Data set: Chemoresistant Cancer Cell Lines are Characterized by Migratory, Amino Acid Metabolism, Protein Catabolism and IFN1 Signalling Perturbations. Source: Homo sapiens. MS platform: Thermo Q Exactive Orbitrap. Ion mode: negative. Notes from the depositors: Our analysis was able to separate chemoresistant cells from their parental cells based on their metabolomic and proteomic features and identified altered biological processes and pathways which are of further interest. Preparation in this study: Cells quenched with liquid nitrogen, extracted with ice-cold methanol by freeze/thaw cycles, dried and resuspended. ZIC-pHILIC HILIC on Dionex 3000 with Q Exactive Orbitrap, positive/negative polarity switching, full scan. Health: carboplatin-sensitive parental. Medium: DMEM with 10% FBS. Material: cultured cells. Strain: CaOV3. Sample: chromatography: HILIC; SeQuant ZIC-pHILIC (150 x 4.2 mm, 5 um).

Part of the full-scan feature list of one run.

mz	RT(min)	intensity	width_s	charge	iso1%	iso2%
209.8274	18.86	1.2e6	179	-	-	-
298.7603	18.88	1.9e6	128	-	-	-
316.7259	18.88	1.4e6	119	-	-	-
194.8583	18.89	6.4e5	12	-	-	-
314.7283	18.91	3.6e6	124	-	-	-
310.7327	18.91	2.1e6	123	-	-	-
383.6970	18.91	1.5e6	122	-	-	-
381.6991	18.91	8.8e5	102	-	-	-
312.7306	18.92	4.1e6	121	-	-	-
422.0867	18.92	2.4e6	15	-	-	-
234.7611	18.92	1.5e6	45	-	-	-
85.0291	18.92	9.4e5	17	-	-	-
187.8662	18.92	8.8e5	180	-	-	-
403.6607	18.92	7.4e5	102	-	-	-
210.5397	18.92	6.8e5	11	-	-	-
105.9356	18.95	1.7e6	161	-	-	-
236.7585	18.95	5.7e5	45	-	-	-
230.7659	18.97	1.1e6	44	-	-	-
175.0244	18.97	6.6e5	14	-	-	-
304.0782	18.98	3.2e6	12	1	11	-
401.6629	18.98	7.0e5	81	-	-	-
227.7931	19.00	2.4e6	245	-	-	-
114.9015	19.10	3.7e6	161	-	-	-
94.9804	19.12	2.2e6	31	-	-	-
118.8967	19.12	7.7e5	120	-	-	-
220.8868	19.17	8.7e5	33	-	-	-
90.0281	19.17	8.6e5	5	-	-	-
387.6932	19.17	6.7e5	99	-	-	-
96.9694	19.18	2.0e6	17	-	-	-
94.9804	19.26	2.1e6	6	-	-	-
116.8993	19.29	2.8e6	159	-	-	-
451.3280	19.33	1.7e6	67	1	31	-
513.3283	19.41	1.3e6	68	-	-	-
105.9356	19.43	1.4e6	20	-	-	-
94.9804	19.47	2.2e6	29	-	-	-
225.1605	19.52	2.3e6	251	-	-	-
514.3263	19.52	8.1e5	66	1	29	-
117.0191	19.53	9.0e5	12	1	5	-
161.0089	19.53	5.8e5	10	-	-	-
96.9695	19.55	1.9e6	20	-	-	-
487.3047	19.55	7.8e5	39	-	-	-
90.9711	19.61	7.1e5	12	-	-	-
616.9803	19.69	6.1e5	12	-	-	-
289.0096	19.70	1.1e6	11	2	22	-
601.0080	19.70	9.0e5	12	1	19	7
147.0297	19.72	1.0e6	9	1	5	-
96.9694	19.75	1.9e6	15	-	-	-
96.9694	19.87	1.7e6	5	-	-	-
173.0088	19.92	6.7e5	8	1	6	-
129.0192	19.92	5.9e5	10	-	-	-
96.9694	19.95	1.8e6	13	-	-	-
94.9804	19.98	2.0e6	5	-	-	-
100.9854	20.04	1.3e6	28	-	-	-
94.9804	20.09	1.8e6	5	-	-	-
984.1813	20.19	6.7e5	9	1	39	-
284.0407	20.21	2.9e6	9	1	12	-
663.1126	20.21	2.0e6	10	-	-	-
110.0246	20.21	1.7e6	9	1	12	-
111.0083	20.21	1.5e6	9	-	-	-
358.0082	20.21	1.4e6	11	1	9	-
128.5271	20.21	1.0e6	9	-	-	-
196.0612	20.21	9.9e5	10	-	-	-
137.5323	20.21	6.7e5	7	-	-	-
342.0437	20.22	4.6e6	12	1	14	-
146.0455	20.22	2.4e6	7	1	6	-
418.0382	20.22	1.6e6	9	1	13	-
172.0612	20.22	1.4e6	8	-	-	-
105.9356	20.22	1.4e6	33	-	-	-
512.0884	20.22	6.6e5	8	1	35	-
417.9601	20.24	2.0e6	10	1	14	76
679.0809	20.24	7.4e5	8	-	-	-
94.9804	20.25	1.7e6	14	-	-	-
320.1123	20.25	8.2e5	10	-	-	-
319.9997	20.27	7.7e5	8	-	-	-
96.9694	20.38	1.8e6	18	-	-	-
90.9711	20.38	9.1e5	14	-	-	-
94.9804	20.50	1.8e6	12	-	-	-
216.9809	20.50	1.2e6	17	1	9	6
449.1041	20.53	8.8e5	9	1	18	-
100.9854	20.58	1.2e6	26	-	-	-
94.9804	20.59	1.9e6	12	-	-	-
156.9429	20.78	6.1e5	77	-	-	-
90.9711	20.94	1.0e6	34	-	-	-
323.1453	21.03	6.0e5	11	1	13	-
96.9694	21.06	2.1e6	41	-	-	-
131.0823	21.08	2.8e6	12	1	5	-
683.2662	21.12	1.5e6	70	-	-	-
90.9711	21.14	9.9e5	15	-	-	-
96.9694	21.18	2.2e6	9	-	-	-
90.0275	21.28	7.3e5	7	-	-	-
96.9694	21.37	2.2e6	13	-	-	-
90.9711	21.46	9.9e5	12	-	-	-
96.9694	21.54	2.3e6	6	-	-	-
94.9803	21.62	1.6e6	6	-	-	-
96.9694	21.63	2.6e6	6	-	-	-
105.9356	21.65	9.2e5	13	-	-	-
514.3263	21.67	6.4e5	28	-	-	-
513.3281	21.68	1.1e6	30	-	-	-
487.3047	21.68	7.5e5	28	1	29	-
371.2179	21.70	1.1e6	29	-	-	-
313.1852	21.73	1.2e6	16	1	13	-
185.0903	21.73	1.2e6	18	-	-	-
219.0658	21.74	1.1e6	19	1	8	-
229.0801	21.74	9.0e5	16	1	10	-
347.1606	21.74	6.8e5	15	1	16	-
291.2033	21.76	6.4e5	13	1	17	-
451.3279	21.77	1.7e6	28	1	26	6
265.0567	21.80	9.7e5	21	1	8	-
105.9356	21.82	8.9e5	20	-	-	-
94.9804	21.93	1.8e6	33	-	-	-
96.9694	21.99	3.0e6	23	-	-	-
90.9711	22.02	8.9e5	21	-	-	-
100.9853	22.04	8.1e5	4	-	-	-
96.9694	22.08	3.1e6	4	-	-	-
90.0275	22.08	6.5e5	16	-	-	-
105.9356	22.10	8.0e5	8	-	-	-
100.9854	22.13	8.1e5	9	-	-	-
96.9694	22.16	3.0e6	8	-	-	-
105.9356	22.22	7.1e5	5	-	-	-
90.9711	22.26	9.0e5	46	-	-	-
100.9854	22.27	8.3e5	5	-	-	-
94.9804	22.29	1.6e6	37	-	-	-
96.9694	22.38	3.1e6	11	-	-	-
100.9854	22.44	7.7e5	9	-	-	-
105.9357	22.46	8.0e5	8	-	-	-
90.0277	22.52	5.8e5	6	-	-	-
96.9694	22.54	2.9e6	11	-	-	-
100.9853	22.58	7.7e5	50	-	-	-
90.0275	22.68	6.5e5	53	-	-	-
105.9356	22.80	8.0e5	58	-	-	-
96.9693	22.90	2.5e6	6	-	-	-
174.1008	22.91	7.6e5	21	-	-	-
369.1974	22.91	7.5e5	23	-	-	-
271.0809	22.93	8.6e5	29	1	9	-
521.3263	22.93	8.3e5	16	-	-	-
131.0823	22.94	3.9e6	23	1	6	-
347.2153	22.94	2.4e6	19	1	14	3
195.0859	22.94	1.0e6	30	1	8	-
90.9711	22.94	7.7e5	7	-	-	-
229.0615	22.96	7.1e5	30	1	7	-
96.9694	23.00	2.6e6	8	-	-	-
94.9804	23.16	1.5e6	81	-	-	-
96.9694	23.25	2.5e6	22	-	-	-
90.9711	23.47	8.9e5	33	-	-	-
96.9694	23.66	2.2e6	4	-	-	-
105.9357	23.72	6.7e5	12	-	-	-
90.9711	23.74	8.7e5	8	-	-	-
96.9694	23.76	2.4e6	10	-	-	-
105.9357	23.87	6.4e5	7	-	-	-
96.9694	23.93	2.3e6	8	-	-	-
100.9854	23.94	6.7e5	10	-	-	-
105.9357	23.98	6.3e5	13	-	-	-
96.9694	24.02	2.2e6	9	-	-	-
90.9711	24.02	9.1e5	17	-	-	-
90.9711	24.09	8.4e5	4	-	-	-
100.9854	24.09	6.7e5	9	-	-	-
90.9711	24.15	8.8e5	4	-	-	-
96.9694	24.20	2.2e6	25	-	-	-
105.9357	24.20	6.2e5	5	-	-	-
90.9711	24.21	9.2e5	10	-	-	-
105.9357	24.26	6.1e5	10	-	-	-
94.9804	24.39	1.3e6	22	-	-	-
90.9711	24.42	8.5e5	10	-	-	-
90.9711	24.54	8.5e5	4	-	-	-
105.9357	24.56	5.7e5	11	-	-	-
96.9694	24.57	2.1e6	4	-	-	-
96.9694	24.67	2.1e6	12	-	-	-
105.9357	24.72	6.0e5	7	-	-	-
90.9712	24.73	8.5e5	6	-	-	-
100.9854	24.73	6.1e5	9	-	-	-
96.9694	24.89	2.0e6	8	-	-	-
94.9928	24.91	6.1e5	226	-	-	-
96.9694	24.97	2.0e6	12	-	-	-
96.9694	25.18	1.9e6	32	-	-	-
90.9711	25.22	9.2e5	29	-	-	-
100.9854	25.38	6.2e5	19	-	-	-
90.9711	25.64	9.7e5	36	-	-	-
100.9854	25.81	5.8e5	10	-	-	-
100.9853	26.21	5.7e5	7	-	-	-
90.9711	26.33	1.0e6	50	-	-	-
100.9854	26.74	6.5e5	13	-	-	-
90.9711	26.76	1.0e6	16	-	-	-
105.9357	26.82	5.7e5	10	-	-	-
100.9853	26.93	6.1e5	5	-	-	-
170.8329	26.98	4.8e6	5	-	-	-
172.8302	26.98	3.6e6	5	-	-	-
168.8359	26.98	3.1e6	5	-	-	-
136.8625	26.98	2.0e6	7	-	-	-
174.8280	26.98	1.6e6	5	-	-	-
154.9471	26.98	6.4e5	8	-	-	-
232.9241	26.98	5.9e5	5	-	-	-
312.7305	27.00	5.0e6	6	1	3	77
216.8300	27.00	4.0e6	8	1	2	15
221.8001	27.00	3.9e6	7	-	-	-
172.9576	27.00	3.1e6	9	-	-	-
310.7326	27.00	2.4e6	6	-	-	-
96.9694	27.00	2.2e6	9	-	-	-
232.7634	27.00	1.8e6	6	-	-	-
208.9342	27.00	1.8e6	4	-	-	-
401.6627	27.00	1.7e6	6	1	6	102
